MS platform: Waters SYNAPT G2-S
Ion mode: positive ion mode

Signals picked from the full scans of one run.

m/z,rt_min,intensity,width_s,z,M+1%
293.112,4.60,1.3e2,4,-,-
140.064,4.60,2.1e2,13,-,-
136.108,4.60,1.7e2,4,-,-
193.928,4.61,3.3e2,6,-,-
285.245,4.61,2.0e2,7,-,-
231.117,4.61,1.8e2,6,-,-
156.959,4.61,1.8e2,5,-,-
114.960,4.62,2.1e2,11,-,-
229.140,4.63,3.1e2,6,-,-
105.028,4.63,2.8e2,5,-,-
89.065,4.63,2.3e2,9,-,-
161.089,4.63,2.0e2,8,-,-
138.959,4.63,2.0e2,5,-,-
172.094,4.63,1.4e2,6,-,-
195.117,4.67,4.4e2,5,-,-
91.048,4.67,1.7e2,9,-,-
93.967,4.67,1.5e2,7,-,-
154.978,4.67,3.0e2,20,-,-
170.092,4.67,1.6e2,5,-,-
195.999,4.68,1.7e2,9,-,-
100.950,4.69,3.8e2,13,-,-
112.960,4.69,1.2e2,5,-,-
194.952,4.69,1.1e2,4,-,-
110.003,4.70,1.6e2,11,-,-
137.959,4.71,4.2e2,4,-,-
191.139,4.71,3.7e2,13,-,-
140.958,4.71,2.6e2,22,-,-
143.954,4.71,2.2e2,7,-,-
277.100,4.71,1.9e2,6,-,-
184.880,4.71,1.5e2,6,-,-
171.028,4.71,7.2e1,4,-,-
125.103,4.72,1.9e2,3,-,-
187.091,4.72,1.4e2,7,-,-
98.964,4.72,1.3e2,4,-,-
288.925,4.72,9.5e1,3,-,-
122.054,4.73,3.6e2,4,-,-
239.147,4.73,3.2e2,10,-,-
114.085,4.73,2.8e2,7,-,-
192.938,4.73,2.2e2,12,-,-
175.964,4.73,9.2e1,3,-,-
173.075,4.75,9.0e2,6,-,-
218.106,4.75,3.8e2,3,-,-
195.122,4.75,3.4e2,9,-,-
118.081,4.75,3.0e2,8,-,-
92.994,4.75,2.6e2,2,-,-
139.983,4.75,6.7e2,17,-,-
115.002,4.75,1.8e2,7,-,-
208.131,4.75,1.4e2,3,-,-
138.966,4.75,1.4e2,4,-,-
140.963,4.77,2.7e2,7,-,-
233.098,4.77,2.2e2,11,-,-
144.075,4.77,2.2e2,5,-,-
127.950,4.77,2.0e2,7,-,-
225.108,4.78,2.3e2,7,-,-
192.157,4.80,4.5e2,4,-,-
216.097,4.80,2.2e2,14,-,-
193.928,4.80,2.2e2,12,-,-
133.922,4.80,1.4e2,12,-,-
94.959,4.80,1.0e2,6,-,-
230.889,4.82,4.3e2,7,-,-
156.037,4.82,3.8e2,9,-,-
145.030,4.82,2.7e2,11,-,-
110.003,4.82,1.6e2,11,-,-
131.946,4.82,1.2e2,5,-,-
105.027,4.83,3.2e2,13,-,-
103.950,4.83,2.8e2,21,-,-
130.003,4.83,1.4e2,7,-,-
195.910,4.87,2.1e2,14,-,-
139.958,4.87,1.8e2,12,-,-
246.864,4.87,1.6e2,7,-,-
136.922,4.87,1.2e2,5,-,-
181.105,4.88,1.7e2,8,-,-
161.092,4.89,3.5e2,3,-,-
170.973,4.91,4.7e2,12,-,-
104.001,4.91,3.0e2,11,-,-
227.087,4.91,1.7e2,11,-,-
126.982,4.91,1.4e2,10,-,-
194.115,4.92,4.4e2,16,-,-
140.063,4.92,3.1e2,9,-,-
174.145,4.92,2.1e2,8,-,-
179.059,4.92,2.1e2,17,-,-
192.135,4.92,1.5e2,4,-,-
195.119,4.94,5.9e2,20,-,-
183.112,4.94,2.0e2,10,-,-
144.977,4.94,1.6e2,8,-,-
281.102,4.94,1.5e2,6,-,-
165.087,4.94,1.2e2,5,-,-
173.075,4.95,4.9e2,9,-,-
136.107,4.95,3.7e2,7,-,-
187.122,4.95,1.9e2,15,-,-
115.957,4.95,1.2e2,8,-,-
413.274,4.97,2.9e2,8,-,-
172.129,4.97,1.6e2,24,-,-
122.090,4.98,1.5e2,11,-,-
158.094,4.99,2.6e2,13,-,-
157.998,4.99,2.0e2,11,-,-
114.963,4.99,2.0e2,3,-,-
218.105,5.01,6.3e2,9,-,-
233.077,5.01,5.7e2,6,-,-
231.118,5.01,4.3e2,15,-,-
201.106,5.01,3.1e2,17,-,-
277.127,5.01,2.1e2,9,-,-
95.967,5.01,2.0e2,12,-,-
112.961,5.01,1.9e2,15,-,-
133.081,5.03,3.3e2,16,-,-
182.958,5.03,2.8e2,12,-,-
125.102,5.03,2.7e2,17,-,-
192.938,5.03,2.7e2,8,-,-
130.059,5.03,2.7e2,23,-,-
161.093,5.03,2.4e2,9,-,-
251.019,5.03,2.2e2,12,-,-
171.145,5.05,7.6e2,12,-,-
230.888,5.05,3.8e2,10,-,-
140.995,5.05,2.2e2,14,-,-
282.905,5.05,1.9e2,10,-,-
136.926,5.09,3.1e2,14,-,-
231.083,5.09,1.8e2,7,-,-
210.109,5.09,1.0e2,9,-,-
284.294,5.10,4.7e2,15,-,-
183.109,5.10,3.6e2,12,-,-
195.909,5.10,2.7e2,3,-,-
127.972,5.10,2.4e2,11,-,-
171.095,5.10,2.0e2,16,-,-
142.958,5.10,1.8e2,11,-,-
215.123,5.15,1.8e2,5,-,-
279.075,5.15,1.5e2,8,-,-
241.036,5.16,1.4e2,5,-,-
181.083,5.16,1.2e2,8,-,-
124.959,5.16,1.2e2,5,-,-
177.123,5.17,4.1e2,6,-,-
98.964,5.17,2.1e2,8,-,-
158.082,5.17,1.7e2,12,-,-
194.118,5.18,3.2e2,5,-,-
207.982,5.18,2.1e2,7,-,-
281.052,5.19,1.4e2,10,-,-
133.922,5.19,1.2e2,8,-,-
182.958,5.20,5.1e2,2,-,-
134.937,5.20,2.0e2,11,-,-
163.035,5.20,1.8e2,11,-,-
184.880,5.20,1.3e2,3,-,-
143.954,5.21,3.0e2,16,-,-
225.107,5.21,2.9e2,7,-,-
127.971,5.21,2.3e2,6,-,-
275.049,5.21,2.3e2,8,-,-
277.128,5.21,2.1e2,4,-,-
229.138,5.21,2.0e2,8,-,-
161.090,5.21,1.8e2,6,-,-
136.070,5.21,1.5e2,3,-,-
136.916,5.21,1.5e2,6,-,-
109.963,5.21,1.4e2,4,-,-
151.918,5.21,9.9e1,8,-,-
125.981,5.22,4.8e2,4,-,-
191.140,5.22,4.0e2,13,-,-
301.076,5.22,4.0e2,3,-,-
111.963,5.22,1.8e2,10,-,-
284.236,5.22,8.7e2,2,-,-
285.241,5.22,2.9e2,4,-,-
130.960,5.22,2.0e2,14,-,-
139.957,5.22,1.5e2,4,-,-
262.134,5.23,3.5e2,1,-,-
88.008,5.23,2.0e2,5,-,-
200.141,5.24,3.9e2,21,-,-
130.002,5.24,3.2e2,5,-,-
245.099,5.24,1.9e2,6,-,-
215.120,5.24,1.7e2,8,-,-
213.158,5.24,1.4e2,6,-,-
145.030,5.26,2.0e2,7,-,-
130.154,5.26,1.6e2,7,-,-
156.036,5.29,5.5e2,4,-,-
189.018,5.29,2.8e2,5,-,-
89.064,5.29,1.7e2,5,-,-
130.060,5.30,2.3e2,9,-,-
122.054,5.30,2.2e2,9,-,-
209.980,5.30,1.7e2,4,-,-
179.059,5.30,1.5e2,5,-,-
115.958,5.30,1.2e2,11,-,-
215.087,5.31,3.2e2,9,-,-
171.095,5.31,3.5e2,7,-,-
282.907,5.31,2.3e2,5,-,-
125.101,5.31,1.7e2,9,-,-
156.038,5.32,6.7e2,6,-,-
138.967,5.32,1.8e2,4,-,-
229.140,5.32,1.6e2,7,-,-
218.105,5.32,1.5e2,4,-,-
151.917,5.32,1.2e2,7,-,-
97.955,5.32,1.1e2,4,-,-
173.045,5.33,4.8e2,19,-,-
275.111,5.33,3.5e2,7,-,-
225.109,5.33,3.2e2,8,-,-
140.064,5.33,1.9e2,7,-,-
245.098,5.34,3.1e2,5,-,-
92.960,5.34,2.0e2,7,-,-
126.982,5.34,1.6e2,7,-,-
142.959,5.34,1.6e2,4,-,-
141.978,5.35,4.1e2,4,-,-
100.925,5.35,1.2e2,3,-,-
187.092,5.36,3.5e2,2,-,-
89.053,5.36,3.3e2,8,-,-
201.110,5.37,2.8e2,3,-,-
140.960,5.37,2.1e2,12,-,-
173.043,5.38,3.2e2,4,-,-
199.176,5.38,2.6e2,7,-,-
144.977,5.38,2.5e2,11,-,-
91.048,5.38,2.0e2,11,-,-
170.974,5.39,5.0e2,5,-,-
137.958,5.39,4.3e2,3,-,-
229.103,5.39,2.7e2,10,-,-
136.107,5.39,2.7e2,8,-,-
177.124,5.39,2.0e2,4,-,-
163.034,5.39,1.7e2,13,-,-
179.060,5.39,1.7e2,3,-,-
134.936,5.39,1.5e2,6,-,-
138.959,5.39,1.4e2,4,-,-
131.924,5.40,2.6e2,24,-,-
191.936,5.40,2.2e2,5,-,-
223.093,5.40,1.8e2,3,-,-
177.111,5.40,2.9e2,2,-,-
313.068,5.40,2.6e2,3,-,-
281.057,5.40,1.9e2,4,-,-
288.922,5.40,1.4e2,3,-,-
111.085,5.40,1.1e2,5,-,-
214.916,5.41,6.5e2,15,-,-
465.217,5.41,2.1e2,3,-,-
211.093,5.41,2.1e2,4,-,-
72.931,5.42,9.2e2,7,-,-
230.888,5.42,5.3e2,4,-,-
262.135,5.42,3.8e2,17,-,-
209.980,5.42,3.3e2,4,-,-
95.967,5.42,1.7e2,11,-,-
199.091,5.43,2.3e2,8,-,-
183.110,5.43,3.3e2,20,-,-
120.074,5.43,1.6e2,4,-,-
200.143,5.44,5.8e2,8,-,-
189.019,5.44,2.1e2,5,-,-
192.940,5.44,2.0e2,3,-,-
126.966,5.45,3.9e2,4,-,-
187.090,5.45,2.9e2,8,-,-
321.157,5.45,2.0e2,6,-,-
158.000,5.45,1.9e2,8,-,-
284.209,5.46,3.0e2,11,-,-
195.117,5.46,2.5e2,12,-,-
284.239,5.47,9.0e2,10,-,-
114.085,5.47,5.0e2,6,-,-
136.106,5.47,3.4e2,9,-,-
125.979,5.47,2.5e2,3,-,-
337.131,5.47,2.2e2,5,-,-
193.926,5.47,1.4e2,6,-,-
177.108,5.47,1.1e2,5,-,-
156.038,5.48,6.5e2,4,-,-
235.045,5.48,2.1e2,10,-,-
145.031,5.48,2.1e2,8,-,-
154.978,5.48,2.0e2,6,-,-
159.095,5.48,2.0e2,7,-,-
133.059,5.48,1.8e2,5,-,-
179.059,5.51,2.1e2,6,-,-
215.087,5.52,5.2e2,6,-,-
133.080,5.52,4.5e2,10,-,-
144.976,5.52,1.6e2,12,-,-
118.019,5.52,1.0e2,5,-,-
136.926,5.53,3.6e2,13,-,-
172.129,5.53,2.9e2,5,-,-
174.181,5.54,3.0e2,9,-,-
142.961,5.54,2.8e2,6,-,-
413.278,5.54,2.6e2,17,-,-
284.204,5.54,2.3e2,5,-,-
179.065,5.54,2.0e2,5,-,-
156.956,5.54,1.8e2,9,-,-
137.958,5.55,2.9e2,3,-,-
197.123,5.55,1.8e2,5,-,-
135.038,5.56,2.3e2,3,-,-
104.003,5.56,7.5e2,8,-,-
277.104,5.56,6.1e2,11,-,-
275.052,5.56,3.5e2,6,-,-
118.080,5.56,1.6e2,7,-,-
209.979,5.56,1.5e2,6,-,-
335.170,5.56,1.3e2,4,-,-
301.077,5.57,4.2e2,8,-,-
99.963,5.57,2.7e2,8,-,-
76.999,5.57,2.3e2,6,-,-
112.962,5.57,2.0e2,13,-,-
227.087,5.57,2.0e2,8,-,-
90.970,5.57,1.7e2,5,-,-
174.144,5.58,3.6e2,3,-,-
140.993,5.58,2.2e2,7,-,-
173.074,5.59,4.9e2,10,-,-
105.027,5.59,2.0e2,15,-,-
297.095,5.59,1.4e2,3,-,-
127.026,5.60,2.9e2,3,-,-
105.948,5.60,1.6e2,5,-,-
133.922,5.60,1.0e2,4,-,-
114.960,5.61,2.5e2,5,-,-
284.209,5.61,2.1e2,6,-,-
192.153,5.61,1.5e2,2,-,-
183.094,5.62,2.0e2,9,-,-
125.103,5.62,1.1e2,4,-,-
177.124,5.63,2.7e2,6,-,-
170.976,5.64,2.0e2,3,-,-
91.047,5.64,1.8e2,4,-,-
194.115,5.65,6.6e2,4,-,-
183.108,5.65,4.6e2,2,-,-
232.124,5.65,3.3e2,4,-,-
166.955,5.65,3.3e2,6,-,-
127.975,5.65,3.1e2,5,-,-
199.145,5.65,2.8e2,5,-,-
229.139,5.65,2.2e2,17,-,-
245.099,5.66,3.0e2,11,-,-
174.124,5.66,3.0e2,10,-,-
192.157,5.67,3.4e2,11,-,-
223.093,5.67,2.2e2,8,-,-
243.083,5.67,1.7e2,7,-,-
214.111,5.68,4.3e2,4,-,-
321.154,5.68,3.0e2,9,-,-
211.093,5.68,2.9e2,5,-,-
220.931,5.68,2.6e2,10,-,-
172.128,5.68,1.8e2,6,-,-
130.000,5.68,1.6e2,5,-,-
139.070,5.68,1.3e2,2,-,-
138.981,5.68,1.1e2,4,-,-
225.110,5.68,4.3e2,9,-,-
92.960,5.68,2.0e2,3,-,-
130.057,5.68,1.4e2,6,-,-
170.973,5.69,3.0e2,4,-,-
173.045,5.69,2.5e2,7,-,-
413.275,5.69,1.7e2,5,-,-
158.956,5.69,1.4e2,4,-,-
122.090,5.69,1.0e2,4,-,-
100.950,5.72,4.2e2,3,-,-
161.008,5.72,3.9e2,16,-,-
199.178,5.72,2.6e2,10,-,-
280.874,5.72,1.8e2,7,-,-
241.104,5.72,1.7e2,9,-,-
125.981,5.72,7.5e2,8,-,-
214.915,5.72,7.3e2,11,-,-
219.054,5.72,4.8e2,5,-,-
201.107,5.72,4.7e2,18,-,-
97.985,5.72,3.1e2,4,-,-
130.003,5.72,2.8e2,20,-,-
174.180,5.72,2.7e2,7,-,-
163.035,5.72,2.3e2,21,-,-
118.080,5.72,2.2e2,6,-,-
281.054,5.72,1.9e2,16,-,-
285.239,5.72,1.7e2,10,-,-
110.002,5.72,1.6e2,4,-,-
157.998,5.72,1.3e2,8,-,-
114.086,5.73,4.7e2,6,-,-
230.885,5.74,1.6e2,6,-,-
112.960,5.74,1.4e2,8,-,-
136.106,5.75,3.7e2,4,-,-
182.958,5.75,3.5e2,19,-,-
192.945,5.75,1.9e2,5,-,-
194.117,5.76,4.5e2,4,-,-
284.299,5.76,3.1e2,7,-,-
99.963,5.77,2.8e2,7,-,-
143.068,5.77,1.2e2,6,-,-
161.092,5.78,2.6e2,4,-,-
183.097,5.78,1.8e2,7,-,-
268.910,5.78,1.5e2,5,-,-
163.070,5.78,1.2e2,7,-,-
275.049,5.79,4.8e2,14,-,-
177.109,5.79,3.1e2,11,-,-
111.962,5.79,2.6e2,26,-,-
328.237,5.80,6.6e2,15,-,-
76.999,5.80,1.8e2,13,-,-
122.090,5.80,9.4e1,3,-,-
200.144,5.81,3.3e2,3,-,-
130.154,5.81,2.8e2,6,-,-
211.092,5.81,2.2e2,4,-,-
195.998,5.81,1.4e2,6,-,-
144.075,5.81,9.1e2,34,-,-
215.087,5.81,5.1e2,20,-,-
136.926,5.81,4.0e2,5,-,-
245.098,5.81,3.5e2,3,-,-
140.063,5.81,3.2e2,11,-,-
156.077,5.81,3.0e2,12,-,-
110.002,5.81,2.2e2,8,-,-
214.139,5.81,2.2e2,18,-,-
151.033,5.81,1.3e2,5,-,-
127.027,5.82,4.2e2,4,-,-
116.970,5.82,3.6e2,7,-,-
284.181,5.82,2.9e2,12,-,-
184.990,5.82,1.9e2,4,-,-
219.052,5.84,5.9e2,10,-,-
231.098,5.84,2.0e2,6,-,-
195.908,5.84,1.9e2,10,-,-
322.137,5.84,1.5e2,12,-,-
89.053,5.85,2.8e2,12,-,-
118.081,5.85,2.3e2,16,-,-
154.978,5.86,2.5e2,5,-,-
243.083,5.86,1.7e2,6,-,-
285.244,5.87,3.2e2,9,-,-
341.122,5.87,2.3e2,6,-,-
275.082,5.87,1.9e2,11,-,-
251.015,5.87,1.8e2,10,-,-
156.037,5.88,5.0e2,15,-,-
122.054,5.88,2.6e2,25,-,-
97.985,5.88,2.6e2,6,-,-
92.960,5.88,2.4e2,24,-,-
127.975,5.88,1.7e2,11,-,-
101.943,5.88,1.1e2,7,-,-
321.136,5.89,5.7e2,14,-,-
